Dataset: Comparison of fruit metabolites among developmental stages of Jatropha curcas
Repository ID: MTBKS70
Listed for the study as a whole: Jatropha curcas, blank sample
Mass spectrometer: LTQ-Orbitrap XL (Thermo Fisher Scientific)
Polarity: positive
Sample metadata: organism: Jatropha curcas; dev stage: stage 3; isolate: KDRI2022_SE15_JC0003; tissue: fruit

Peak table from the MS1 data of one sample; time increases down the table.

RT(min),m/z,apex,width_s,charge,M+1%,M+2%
4.80,339.469,1.2e5,15,-,-,-
4.80,165.051,1.1e5,15,-,-,-
4.80,188.083,1.0e5,23,-,-,-
4.80,167.067,9.7e4,20,-,-,-
4.80,330.007,9.6e4,16,-,-,-
4.80,524.904,9.5e4,15,-,-,-
4.80,584.395,9.2e4,13,-,-,-
4.80,548.416,8.0e4,13,-,-,-
4.80,266.982,7.4e4,15,2,47,-
4.80,526.902,7.2e4,12,-,-,-
4.80,476.928,7.0e4,15,-,-,-
4.80,394.960,6.9e4,15,-,-,-
4.80,124.025,6.3e4,18,-,-,-
4.80,111.061,6.3e4,21,-,-,-
4.80,107.001,5.5e4,9,-,-,-
4.80,248.157,5.4e4,32,-,-,-
4.80,342.089,5.4e4,20,-,-,-
4.80,696.876,5.0e4,15,-,-,-
4.80,669.881,4.8e4,12,-,-,-
4.80,223.978,4.7e4,18,-,-,-
4.80,460.432,3.6e4,12,-,-,-
4.83,498.907,1.9e5,15,-,-,-
4.83,170.063,1.7e5,16,-,-,-
4.83,286.051,1.6e5,16,-,-,-
4.83,113.010,1.6e5,13,-,-,-
4.83,223.984,1.6e5,10,-,-,-
4.83,546.917,1.4e5,12,2,73,-
4.83,468.914,1.3e5,15,-,-,-
4.83,417.940,1.3e5,13,-,-,-
4.83,396.961,9.0e4,12,-,-,-
4.83,381.463,8.1e4,15,-,-,-
4.83,357.001,8.0e4,16,-,-,-
4.83,224.985,7.9e4,12,-,-,-
4.83,170.030,7.6e4,13,-,-,-
4.83,382.462,7.0e4,9,-,-,-
4.83,395.461,6.9e4,7,-,-,-
4.83,629.909,6.6e4,10,-,-,-
4.83,490.944,6.5e4,12,3,91,-
4.83,575.912,6.5e4,7,-,-,-
4.83,537.936,6.4e4,15,-,-,-
